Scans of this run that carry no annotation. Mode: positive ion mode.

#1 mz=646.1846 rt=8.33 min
179.9890 (4)
297.2365 (5)
325.7722 (5)
339.1949 (4)
343.2167 (4)
351.2157 (4)
375.1563 (4)
405.0096 (5)
420.0490 (5)
438.0588 (4)
445.9584 (4)
508.9273 (5)
544.1423 (4)
556.9688 (5)
569.9742 (5)
572.1306 (5)
584.7362 (4)
588.1484 (5)
603.1725 (4)
631.1663 (6)
644.0095 (100)
646.1791 (13)

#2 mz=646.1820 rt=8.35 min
277.1416 (9)
300.9123 (10)
329.2053 (25)
330.2098 (27)
334.0901 (10)
337.1056 (100)
338.1000 (9)
344.1354 (10)
507.3571 (9)
521.9763 (9)
539.5918 (10)
547.9686 (9)
558.1542 (12)
571.1550 (10)
603.1605 (18)
603.5823 (10)
626.0291 (10)
631.1537 (27)
633.1741 (10)
639.1389 (10)
644.0119 (84)
646.1858 (55)

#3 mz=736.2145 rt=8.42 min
327.9815 (19)
426.3130 (18)
454.9894 (17)
523.1547 (19)
571.1745 (17)
575.8527 (17)
630.1886 (22)
631.1611 (28)
632.1698 (75)
633.1794 (38)
640.1804 (23)
644.0107 (18)
657.2040 (20)
658.1872 (100)
659.1979 (40)
660.1937 (24)
708.9738 (17)
713.3630 (18)
718.2103 (78)
719.2028 (28)
720.2164 (17)
736.2159 (38)

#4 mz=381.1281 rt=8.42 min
93.0674 (10)
105.0336 (10)
140.0527 (10)
149.0613 (24)
212.9672 (10)
229.0389 (10)
238.9262 (12)
256.9965 (11)
257.0220 (11)
262.1460 (10)
272.9762 (10)
282.1337 (11)
284.2302 (10)
300.9296 (11)
313.1978 (12)
319.2140 (11)
341.2123 (10)
342.2293 (14)
353.1691 (11)
359.0466 (11)
369.0102 (11)
381.1302 (100)

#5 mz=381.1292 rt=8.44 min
92.0621 (7)
165.9646 (9)
168.9986 (11)
212.9469 (7)
246.9415 (9)
249.8523 (11)
254.9364 (7)
273.1735 (8)
279.0433 (8)
291.1060 (8)
291.9250 (10)
296.0026 (7)
310.9372 (7)
313.2130 (11)
323.2018 (7)
328.0536 (11)
328.9698 (7)
333.0070 (7)
339.1876 (7)
365.3112 (10)
379.1179 (9)
381.1297 (100)

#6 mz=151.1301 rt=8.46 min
106.0650 (3)
115.0551 (4)
117.0526 (2)
117.0676 (5)
120.0793 (5)
122.0947 (4)
123.0952 (2)
127.0390 (2)
134.0959 (46)
135.1040 (100)
136.1061 (17)
137.0495 (2)
151.1300 (18)

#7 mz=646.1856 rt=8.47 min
310.9688 (5)
348.0081 (6)
399.1503 (5)
399.9141 (5)
433.2196 (5)
521.2318 (4)
522.0355 (5)
535.2480 (6)
542.9534 (5)
581.2432 (5)
581.2908 (5)
582.2356 (7)
603.1727 (11)
604.1702 (10)
605.1873 (5)
613.2664 (8)
614.1714 (5)
631.1608 (14)
632.1766 (5)
643.3976 (4)
644.0099 (100)
646.1863 (24)

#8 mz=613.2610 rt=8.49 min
219.9329 (6)
276.8701 (5)
337.1064 (11)
347.3996 (6)
378.7965 (5)
412.0805 (5)
483.1327 (5)
486.9767 (5)
498.1482 (11)
498.8980 (5)
513.1252 (5)
528.1787 (5)
543.6077 (5)
547.6475 (5)
555.1643 (12)
556.1624 (5)
557.1602 (100)
557.2445 (6)
557.6879 (5)
558.1642 (31)
598.1500 (5)
601.1574 (7)

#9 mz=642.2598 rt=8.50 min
245.9418 (45)
265.9849 (43)
267.1026 (40)
293.7949 (41)
365.1402 (43)
370.4109 (53)
370.8554 (47)
381.0425 (46)
381.2485 (43)
386.4500 (42)
398.1491 (45)
433.1949 (39)
476.1716 (100)
495.1913 (79)
521.2115 (61)
554.3185 (41)
555.6688 (50)
562.9406 (42)
579.0620 (45)
616.1399 (45)
627.2603 (46)
642.2595 (48)

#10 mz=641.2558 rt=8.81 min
108.0430 (30)
218.9158 (31)
225.0985 (25)
314.1321 (26)
329.1505 (25)
344.1762 (36)
344.2575 (29)
360.2358 (37)
370.1411 (30)
372.2173 (29)
412.1640 (48)
427.3042 (26)
430.1717 (100)
498.8715 (25)
504.4568 (28)
522.9183 (28)
529.1353 (26)
566.4499 (26)
575.9772 (35)
580.8066 (26)
639.2299 (25)
641.2526 (67)

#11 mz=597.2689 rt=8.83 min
206.9263 (12)
212.9762 (13)
227.1156 (12)
250.9611 (16)
266.9109 (12)
273.1179 (28)
329.1757 (13)
360.1562 (13)
373.9050 (15)
418.1910 (14)
502.2111 (12)
509.2051 (15)
510.2083 (17)
521.0134 (12)
524.2406 (26)
537.2538 (25)
537.6340 (13)
543.0003 (14)
566.2654 (14)
573.1675 (12)
583.2435 (13)
597.2689 (100)

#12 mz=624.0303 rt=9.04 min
247.9326 (2)
287.9444 (2)
289.9405 (2)
290.9267 (3)
291.9414 (2)
331.9554 (3)
351.9581 (2)
393.9698 (5)
413.9753 (4)
415.9753 (2)
455.9891 (3)
475.9976 (5)
477.9869 (6)
540.0023 (13)
541.0077 (4)
558.0154 (7)
622.0288 (100)
624.0345 (4)

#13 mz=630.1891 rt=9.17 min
198.9737 (9)
283.9519 (10)
317.1941 (10)
317.2189 (10)
326.2143 (8)
329.2020 (11)
363.9660 (8)
447.1573 (9)
492.8001 (11)
498.1400 (8)
523.9837 (8)
537.0339 (9)
544.1275 (9)
557.1575 (18)
569.0864 (9)
569.1893 (10)
571.1843 (31)
572.1796 (12)
580.2311 (10)
597.2241 (8)
628.2034 (13)
630.1902 (100)

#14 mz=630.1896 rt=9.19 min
119.0854 (10)
275.8478 (9)
324.8890 (9)
329.2054 (8)
337.0981 (9)
341.2178 (8)
366.1563 (9)
374.1319 (8)
392.9995 (10)
426.3133 (9)
458.9078 (9)
533.3783 (8)
554.7966 (8)
557.1675 (27)
558.1585 (13)
569.1862 (8)
571.1765 (22)
572.1796 (10)
573.2912 (12)
599.0923 (8)
628.1863 (23)
630.1885 (100)

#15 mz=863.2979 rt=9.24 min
146.9809 (8)
226.9535 (10)
242.2825 (36)
243.2877 (24)
449.3990 (11)
532.4411 (8)
591.8905 (8)
622.0268 (100)
623.0323 (29)
629.0212 (13)
644.0112 (9)
686.6889 (9)
725.5505 (8)
728.7705 (9)
729.7863 (10)
764.9806 (8)
769.8930 (9)
779.2537 (8)
782.7299 (9)
815.3745 (10)
820.7137 (8)
823.5156 (10)

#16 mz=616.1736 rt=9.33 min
217.1027 (9)
285.2210 (7)
296.9313 (6)
365.1339 (6)
365.8821 (8)
428.9513 (7)
460.8796 (6)
474.9828 (9)
498.1467 (6)
526.8531 (7)
532.1472 (6)
543.1438 (6)
547.9363 (7)
548.0295 (9)
555.1775 (6)
557.1628 (50)
558.1652 (9)
559.1705 (17)
559.2447 (6)
572.2528 (8)
614.1704 (9)
616.1752 (100)

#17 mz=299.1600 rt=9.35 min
117.0763 (6)
127.1131 (6)
161.1340 (8)
211.0953 (8)
213.1242 (6)
219.9329 (6)
232.1640 (10)
235.9059 (5)
236.8544 (9)
239.0741 (7)
239.2310 (10)
253.2552 (6)
257.2484 (6)
258.2817 (7)
265.1255 (6)
265.1936 (7)
270.1231 (6)
278.0072 (6)
279.1033 (7)
281.1920 (9)
297.1475 (6)
299.1605 (100)

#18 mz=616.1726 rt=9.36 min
145.0138 (7)
245.1965 (7)
316.2556 (7)
322.1866 (7)
337.1018 (10)
338.1696 (8)
340.2846 (7)
341.1997 (12)
343.2173 (14)
393.9588 (8)
421.0044 (8)
429.9742 (7)
437.8800 (10)
438.8426 (7)
476.8062 (7)
480.8869 (7)
498.1455 (8)
508.9052 (7)
538.3954 (7)
557.1672 (38)
558.1622 (14)
616.1755 (100)

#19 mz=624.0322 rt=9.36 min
269.9354 (2)
289.9442 (2)
331.9503 (3)
351.9577 (3)
393.9695 (5)
413.9779 (4)
415.9692 (2)
455.9828 (4)
475.9940 (3)
477.9860 (6)
540.0048 (12)
541.0074 (2)
558.0160 (5)
622.0294 (100)
624.0316 (2)

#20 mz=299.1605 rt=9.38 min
123.1129 (5)
135.1179 (8)
184.0704 (5)
196.1260 (5)
198.1379 (12)
212.1171 (6)
218.1273 (6)
223.1111 (6)
239.8501 (7)
248.9817 (7)
257.2413 (9)
258.2520 (6)
258.2740 (9)
260.1905 (6)
261.1273 (11)
261.2156 (6)
271.1609 (7)
275.2597 (6)
278.9536 (6)
281.1879 (5)
294.9182 (5)
299.1602 (100)

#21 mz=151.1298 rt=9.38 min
108.9884 (2)
115.0586 (2)
116.9363 (2)
118.9855 (2)
119.0723 (2)
120.0801 (9)
134.0955 (29)
135.1040 (100)
136.1068 (22)
139.0559 (2)
151.1313 (19)

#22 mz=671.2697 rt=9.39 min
158.9586 (14)
238.9663 (17)
277.0986 (14)
343.1320 (13)
383.1237 (18)
390.1913 (14)
407.8855 (15)
419.1890 (19)
462.9326 (15)
480.2194 (21)
480.9391 (13)
557.1592 (36)
571.2010 (16)
607.2159 (13)
630.1963 (70)
631.1940 (31)
631.2003 (26)
633.0104 (15)
638.1784 (15)
641.0121 (14)
654.2671 (25)
669.4149 (100)

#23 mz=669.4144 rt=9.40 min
178.0451 (12)
247.9746 (14)
323.1588 (13)
325.2120 (15)
353.8950 (12)
365.1361 (12)
386.1524 (12)
477.1797 (12)
480.2029 (15)
481.2115 (16)
512.9987 (13)
531.5685 (14)
557.1577 (12)
558.1716 (14)
581.8042 (13)
602.3605 (13)
618.9636 (12)
630.1888 (64)
630.2525 (13)
631.1949 (19)
653.2596 (12)
669.4185 (100)

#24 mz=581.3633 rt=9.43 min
134.9999 (9)
171.0565 (12)
245.0218 (15)
251.0207 (8)
268.9822 (10)
279.1830 (11)
307.1655 (9)
313.2119 (8)
317.0947 (9)
333.0614 (10)
341.2081 (8)
357.1786 (11)
375.2064 (10)
401.9141 (10)
410.9418 (8)
466.2097 (9)
498.8666 (9)
501.8627 (8)
506.6177 (12)
543.3058 (10)
559.9835 (9)
581.3676 (100)

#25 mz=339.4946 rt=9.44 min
111.0781 (45)
139.1145 (51)
149.1263 (43)
193.9081 (59)
197.9250 (40)
202.9487 (51)
210.9477 (62)
215.9809 (60)
237.0319 (69)
247.1166 (44)
252.9732 (65)
261.1415 (46)
268.1378 (68)
270.0542 (52)
276.0824 (57)
277.0455 (43)
277.8909 (46)
286.1358 (59)
299.1989 (50)
321.3403 (66)
337.1075 (100)
337.1710 (65)

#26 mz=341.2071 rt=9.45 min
152.9812 (10)
163.1207 (8)
177.1593 (8)
206.9604 (9)
252.9352 (9)
253.9144 (13)
259.8888 (8)
265.1334 (7)
266.8911 (10)
270.9446 (9)
284.9218 (9)
294.1360 (11)
297.0753 (9)
301.2127 (7)
303.1986 (8)
306.9145 (8)
308.6673 (10)
317.1266 (7)
319.9647 (8)
326.7716 (9)
339.2075 (9)
341.2079 (100)

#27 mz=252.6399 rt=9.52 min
98.0574 (15)
118.9193 (42)
135.1179 (17)
135.9427 (16)
136.9313 (100)
145.0113 (14)
153.0255 (14)
154.9402 (53)
158.0641 (17)
158.9310 (13)
160.9572 (13)
163.0675 (14)
172.9509 (32)
174.0998 (14)
187.9218 (13)
192.1937 (19)
192.9615 (14)
209.0702 (19)
211.0402 (18)
211.1212 (14)
212.9411 (20)
233.1900 (15)

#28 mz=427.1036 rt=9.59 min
105.0324 (14)
144.9275 (9)
161.9891 (17)
163.0718 (12)
164.0793 (13)
178.9954 (18)
179.9677 (13)
187.9328 (11)
197.0131 (16)
210.8669 (12)
226.8905 (11)
242.9888 (11)
278.9836 (13)
285.8802 (15)
323.0767 (14)
361.9905 (12)
365.1330 (9)
367.1509 (12)
387.2133 (11)
387.9459 (11)
399.1064 (10)
427.1073 (100)

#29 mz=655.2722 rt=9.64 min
256.1867 (10)
259.1193 (11)
314.3056 (24)
317.1393 (12)
356.1299 (13)
365.1349 (100)
366.1373 (26)
430.9442 (11)
444.1898 (11)
457.3527 (15)
462.2005 (13)
492.1550 (16)
498.1290 (12)
535.2365 (11)
557.1738 (27)
568.0089 (12)
574.9694 (11)
580.2212 (15)
594.8862 (11)
595.2598 (11)
616.1708 (57)
655.2723 (24)

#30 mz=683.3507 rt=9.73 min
243.0989 (7)
253.0968 (4)
280.9416 (3)
308.1291 (4)
339.1877 (6)
341.2070 (100)
342.2094 (14)
343.2219 (11)
363.4004 (4)
365.1356 (59)
366.1379 (26)
445.1059 (4)
465.1276 (4)
490.9418 (4)
536.1442 (4)
592.5345 (4)
607.5986 (4)
613.3272 (4)
620.0883 (4)
642.4087 (4)
650.2410 (5)
657.2071 (3)

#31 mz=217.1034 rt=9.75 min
128.9438 (12)
128.9822 (12)
135.1017 (11)
135.9241 (13)
146.9915 (14)
151.1038 (15)
154.0810 (14)
167.0431 (12)
174.1286 (15)
174.9016 (7)
174.9937 (13)
175.9824 (11)
176.1141 (8)
176.9791 (13)
195.1099 (15)
211.0141 (11)
215.1189 (9)
217.1066 (100)

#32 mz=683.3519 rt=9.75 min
243.0010 (5)
243.0972 (5)
317.2116 (5)
341.2082 (89)
341.3756 (4)
342.2117 (25)
343.2174 (12)
348.9888 (5)
362.2391 (5)
365.1370 (100)
366.1344 (22)
367.1544 (4)
419.3966 (5)
426.5225 (4)
450.7033 (4)
521.9080 (4)
542.1605 (4)
547.8334 (5)
558.7878 (5)
622.0471 (4)
649.9767 (4)
656.1644 (6)

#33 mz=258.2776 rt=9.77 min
105.0070 (5)
107.9643 (6)
140.9184 (6)
149.9684 (6)
154.9320 (5)
158.9334 (6)
162.9427 (6)
166.9351 (5)
170.9888 (6)
178.9251 (5)
181.1630 (4)
184.2107 (6)
188.9216 (8)
191.0420 (7)
199.1525 (4)
217.0849 (7)
228.0880 (5)
236.9464 (4)
256.2961 (23)
258.2784 (100)

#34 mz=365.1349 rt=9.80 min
95.0885 (5)
100.9978 (3)
105.0356 (7)
211.9229 (5)
219.0865 (4)
262.9619 (4)
272.8808 (3)
279.9384 (5)
283.1308 (4)
283.8378 (5)
298.2461 (3)
303.8829 (5)
311.9803 (4)
323.2096 (5)
327.2283 (17)
327.8374 (3)
328.2375 (4)
335.2078 (4)
342.2404 (4)
343.2389 (4)
363.1924 (3)
365.1356 (100)

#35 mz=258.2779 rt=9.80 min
130.9699 (13)
148.1122 (6)
149.9635 (13)
154.9444 (14)
156.8878 (10)
159.0841 (7)
159.1393 (11)
179.0051 (9)
187.1151 (14)
216.9296 (14)
219.1042 (9)
240.2632 (8)
244.9814 (5)
256.3009 (18)
258.2769 (100)

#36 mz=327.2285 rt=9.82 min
109.0965 (6)
111.0592 (6)
119.0810 (7)
133.1334 (5)
149.9075 (7)
156.0786 (6)
194.0828 (7)
194.9405 (6)
208.9579 (8)
235.9271 (9)
245.8980 (8)
251.2352 (8)
262.9296 (7)
275.2068 (7)
286.1258 (6)
286.3082 (9)
303.2852 (6)
305.1594 (6)
315.6684 (8)
325.2212 (15)
325.2790 (6)
327.2276 (100)

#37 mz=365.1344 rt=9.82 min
137.1311 (4)
155.0411 (5)
203.9764 (5)
233.9808 (6)
238.8832 (4)
253.9713 (5)
293.2322 (6)
299.0681 (5)
314.8201 (5)
317.1975 (4)
324.1470 (5)
325.2101 (9)
325.8764 (5)
326.2055 (4)
327.2290 (17)
331.0958 (5)
331.2370 (6)
339.2133 (4)
343.1577 (5)
345.2402 (5)
353.0756 (5)
365.1364 (100)

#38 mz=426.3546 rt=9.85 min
119.9600 (11)
157.0523 (14)
172.8573 (11)
221.9977 (10)
238.9478 (9)
281.1771 (13)
283.1977 (10)
291.9215 (10)
298.9236 (9)
311.2461 (11)
314.3683 (16)
338.2170 (14)
341.9201 (11)
350.3733 (10)
357.1974 (9)
359.2390 (13)
366.1942 (13)
371.3920 (13)
386.0938 (12)
391.2809 (10)
393.0426 (10)
426.3560 (100)

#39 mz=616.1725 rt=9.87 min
134.9953 (12)
200.9520 (12)
301.1416 (17)
315.1553 (10)
318.7022 (10)
325.2143 (12)
333.8683 (12)
426.3706 (16)
480.9216 (11)
498.1461 (22)
531.2016 (11)
537.1260 (11)
555.1649 (14)
557.1652 (21)
558.1727 (28)
558.2330 (10)
559.1541 (10)
560.1454 (13)
571.8622 (10)
598.1722 (10)
614.1838 (20)
616.1749 (100)

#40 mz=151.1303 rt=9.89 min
91.0516 (2)
107.0734 (3)
117.0655 (3)
118.0617 (2)
120.0812 (5)
122.0894 (3)
123.1062 (2)
134.0958 (33)
135.1040 (100)
136.1063 (11)
151.1308 (20)

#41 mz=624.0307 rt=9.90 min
291.9366 (2)
331.9517 (3)
351.9584 (4)
373.9635 (2)
393.9716 (5)
413.9763 (2)
415.9700 (2)
455.9793 (5)
457.9852 (3)
475.9938 (7)
477.9871 (8)
540.0034 (11)
558.0156 (4)
622.0295 (100)

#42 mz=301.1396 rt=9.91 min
123.1170 (8)
147.1135 (8)
154.9370 (9)
156.0612 (9)
159.1217 (8)
185.0057 (9)
211.9721 (10)
226.0458 (12)
232.1335 (8)
238.1332 (9)
242.9793 (8)
245.1963 (9)
258.2734 (16)
261.1254 (9)
268.9988 (8)
275.1572 (9)
277.0786 (12)
280.9365 (10)
283.2077 (9)
284.2167 (11)
292.1255 (11)
301.1406 (100)

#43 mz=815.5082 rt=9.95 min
184.0720 (45)
185.0653 (9)
215.0956 (9)
315.0072 (14)
327.2214 (13)
365.1324 (10)
425.8282 (9)
466.2742 (12)
468.8476 (13)
517.1496 (14)
602.9713 (11)
644.0034 (11)
647.8019 (12)
654.0219 (11)
667.0444 (12)
673.6451 (10)
699.2936 (9)
699.4673 (10)
707.6231 (13)
707.7767 (11)
773.2869 (12)
815.5069 (100)

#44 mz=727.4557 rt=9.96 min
210.9449 (10)
231.0433 (12)
237.0443 (13)
310.0465 (8)
354.9860 (8)
401.2605 (11)
423.7242 (8)
475.8505 (8)
550.7349 (9)
552.0996 (9)
583.5291 (16)
586.2485 (14)
595.7216 (9)
608.3052 (10)
609.8721 (11)
619.0133 (10)
642.3431 (9)
648.8815 (12)
670.7558 (10)
695.2001 (9)
708.2429 (9)
727.4570 (100)

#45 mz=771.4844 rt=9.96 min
134.9977 (10)
297.8820 (14)
301.1403 (7)
371.9254 (10)
380.9687 (13)
393.1611 (13)
395.8174 (8)
420.8368 (15)
444.9295 (8)
498.9335 (7)
520.8358 (8)
524.2935 (8)
526.8759 (8)
549.8433 (10)
596.8394 (10)
628.5918 (10)
640.9164 (10)
646.7996 (8)
684.7604 (8)
710.7344 (8)
726.3063 (8)
771.4874 (100)

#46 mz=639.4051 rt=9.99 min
199.0944 (12)
313.2236 (12)
337.0942 (14)
340.9200 (11)
345.8138 (10)
360.2584 (11)
367.1395 (10)
372.9318 (10)
399.7949 (11)
402.9608 (11)
433.2032 (10)
438.9032 (12)
486.8802 (10)
490.1881 (10)
535.5270 (12)
541.2531 (9)
561.7797 (14)
571.4105 (10)
583.3562 (14)
599.1854 (11)
612.9183 (10)
639.4125 (100)

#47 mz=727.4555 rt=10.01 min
132.9842 (7)
184.1083 (5)
199.0888 (7)
266.9921 (6)
314.8767 (6)
382.2362 (7)
399.1664 (5)
454.9047 (6)
458.0385 (6)
463.2454 (6)
470.5171 (6)
476.8497 (5)
482.9753 (6)
553.9156 (5)
564.4149 (6)
604.8302 (7)
622.0420 (6)
624.1639 (6)
627.7440 (5)
708.4179 (5)
725.2449 (5)
727.4608 (100)

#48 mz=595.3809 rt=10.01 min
174.0894 (11)
199.0888 (8)
278.9571 (8)
325.2157 (10)
327.1820 (8)
327.2279 (24)
331.2227 (8)
386.4422 (10)
398.8524 (8)
416.1996 (15)
424.0316 (10)
424.1996 (10)
469.2444 (8)
498.3379 (13)
514.1220 (8)
522.4906 (12)
530.0054 (9)
537.5322 (9)
551.0901 (9)
567.2206 (9)
570.8683 (12)
595.3831 (100)

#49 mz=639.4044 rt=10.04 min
171.0645 (7)
310.1763 (7)
326.3654 (7)
327.2284 (29)
337.1032 (9)
339.1878 (7)
339.2361 (8)
346.8620 (9)
355.3457 (9)
359.8732 (7)
360.8479 (7)
368.9381 (7)
376.3293 (7)
418.8755 (7)
459.8121 (8)
492.9416 (7)
593.7852 (8)
594.9740 (7)
612.7459 (7)
617.9890 (7)
628.2378 (8)
639.4056 (100)

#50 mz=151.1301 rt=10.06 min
106.0663 (3)
107.0767 (2)
108.0989 (2)
120.0817 (13)
122.0956 (3)
134.0953 (36)
135.1044 (100)
136.1067 (12)
148.1088 (2)
151.1297 (24)

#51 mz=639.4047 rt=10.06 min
107.9665 (3)
111.0383 (3)
199.1057 (4)
281.1986 (3)
303.2370 (3)
327.1785 (3)
327.2296 (11)
328.2464 (3)
333.2469 (3)
337.1046 (8)
359.1978 (3)
420.9554 (3)
432.7685 (3)
452.9373 (3)
553.2981 (5)
595.4304 (3)
599.1806 (3)
614.1656 (3)
628.4922 (3)
636.3801 (4)
637.7363 (3)
639.4078 (100)

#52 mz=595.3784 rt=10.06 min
111.0404 (7)
135.0023 (9)
200.1012 (5)
202.0851 (5)
287.1368 (5)
291.2251 (5)
293.2159 (5)
309.1782 (5)
327.2289 (22)
328.2259 (9)
339.2135 (5)
340.2003 (4)
440.0567 (6)
508.9367 (6)
511.2741 (5)
523.2916 (7)
548.8453 (5)
552.9232 (6)
553.2133 (5)
554.2577 (5)
570.9159 (5)
595.3821 (100)

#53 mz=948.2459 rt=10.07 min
226.9596 (4)
270.9808 (4)
325.2099 (6)
325.2590 (4)
326.2151 (10)
327.2299 (100)
328.2323 (31)
329.2374 (8)
330.2455 (5)
345.2357 (4)
497.8674 (4)
581.9391 (4)
616.1697 (4)
617.1779 (4)
619.0582 (4)
634.0377 (4)
644.0074 (19)
701.6855 (5)
750.5014 (5)
770.2742 (6)
838.8295 (4)
883.7706 (5)

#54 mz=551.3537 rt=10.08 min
111.0425 (10)
127.0346 (7)
169.0763 (8)
170.0923 (9)
188.0610 (7)
199.1056 (7)
227.1304 (9)
246.9197 (7)
247.1292 (7)
267.9001 (8)
303.9200 (8)
397.7520 (7)
411.9553 (8)
412.9374 (9)
414.8485 (8)
426.3135 (8)
435.2103 (7)
455.9282 (13)
465.9134 (8)
508.2543 (7)
548.3742 (13)
551.3525 (100)

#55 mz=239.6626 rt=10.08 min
98.0830 (67)
101.9482 (67)
120.0560 (72)
124.9926 (55)
137.1311 (67)
143.0718 (70)
144.9994 (64)
151.0941 (80)
156.8928 (71)
165.0996 (67)
167.0755 (74)
175.9165 (58)
179.0661 (64)
182.0931 (88)
185.1196 (53)
187.9682 (55)
189.0955 (100)
214.9527 (63)
218.1302 (86)
224.9610 (78)
225.1464 (59)
233.0442 (57)

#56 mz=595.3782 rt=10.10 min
171.0681 (4)
185.0735 (3)
199.0943 (3)
200.1037 (3)
243.1190 (3)
282.9198 (3)
290.1289 (3)
291.2011 (3)
303.1328 (3)
307.2005 (3)
311.2567 (3)
315.1804 (3)
327.2431 (3)
328.2322 (3)
345.4103 (3)
384.3712 (4)
439.9980 (3)
496.8995 (3)
516.5208 (3)
528.8603 (3)
592.0210 (3)
595.3801 (100)

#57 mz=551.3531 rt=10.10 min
127.0368 (6)
194.9294 (5)
211.0691 (6)
215.0859 (5)
217.0029 (7)
259.1066 (6)
269.0609 (5)
271.1478 (5)
298.2530 (7)
327.2215 (7)
373.9162 (6)
398.8919 (5)
410.9580 (5)
416.8980 (6)
425.9022 (6)
465.2457 (5)
466.2485 (5)
469.2227 (5)
493.2860 (5)
548.4067 (7)
549.3953 (5)
551.3571 (100)

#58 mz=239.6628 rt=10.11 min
109.1048 (23)
120.0625 (27)
135.0508 (23)
137.0449 (19)
142.0808 (20)
148.9903 (22)
154.1082 (23)
157.0848 (21)
159.0640 (19)
172.1072 (25)
173.0693 (66)
174.0788 (21)
175.0754 (23)
181.1594 (25)
193.9996 (19)
196.1005 (19)
204.1165 (62)
211.1241 (22)
218.1328 (39)
225.1443 (100)
226.1446 (18)
230.1002 (19)

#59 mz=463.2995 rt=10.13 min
144.0973 (15)
156.0741 (13)
186.0956 (9)
192.9366 (11)
199.0915 (15)
274.9197 (9)
329.1504 (14)
338.1841 (11)
374.2934 (14)
377.9176 (12)
382.9991 (13)
383.4393 (14)
385.2419 (13)
392.2185 (10)
399.2697 (9)
407.6524 (12)
419.1931 (9)
423.1508 (13)
427.8966 (13)
432.9380 (11)
442.3221 (9)
463.3028 (100)

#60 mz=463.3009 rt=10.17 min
156.0775 (11)
167.0896 (5)
171.0659 (5)
198.0959 (5)
199.0977 (6)
201.0706 (6)
215.0869 (6)
247.9152 (5)
268.1021 (5)
271.0463 (5)
294.2590 (5)
301.1196 (6)
337.1610 (5)
359.2542 (11)
374.9484 (6)
375.9433 (6)
377.1988 (8)
391.2260 (7)
422.4716 (6)
437.3720 (5)
442.0461 (5)
463.3001 (100)

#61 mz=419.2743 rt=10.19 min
142.0548 (9)
171.0722 (7)
195.9170 (10)
220.9552 (9)
222.0304 (7)
256.9678 (6)
274.9563 (7)
286.9411 (7)
293.1340 (9)
303.8957 (8)
327.2395 (6)
331.0017 (5)
333.1741 (6)
335.8969 (5)
350.9100 (8)
366.0496 (8)
376.0628 (8)
377.8674 (10)
388.4674 (5)
389.0324 (7)
407.4435 (7)
419.2753 (100)

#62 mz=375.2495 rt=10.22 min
176.8945 (11)
182.1234 (11)
183.1185 (9)
189.0585 (14)
197.1279 (10)
197.9167 (8)
208.0527 (12)
224.9760 (11)
234.8767 (11)
238.9694 (10)
276.9297 (10)
291.9726 (10)
300.8916 (8)
314.2130 (8)
325.0363 (10)
328.9374 (16)
331.1176 (10)
335.0585 (12)
335.9513 (10)
349.9935 (12)
371.1275 (10)
375.2505 (100)

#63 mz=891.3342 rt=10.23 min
226.9523 (6)
270.3144 (43)
270.6990 (7)
270.9708 (5)
271.3181 (12)
315.1840 (5)
336.0902 (6)
398.9675 (5)
558.8916 (8)
590.8062 (5)
622.0266 (100)
623.0336 (12)
624.0344 (12)
626.5775 (6)
761.2473 (6)
768.8383 (6)
768.9984 (5)
786.7213 (6)
792.2350 (6)
824.9723 (5)
858.2441 (5)
889.0732 (7)

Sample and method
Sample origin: Streptococcus vestibularis
Mass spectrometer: maXis
This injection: material: biofilm extract
Project: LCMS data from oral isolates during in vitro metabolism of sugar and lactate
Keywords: oral bacteria
MassIVE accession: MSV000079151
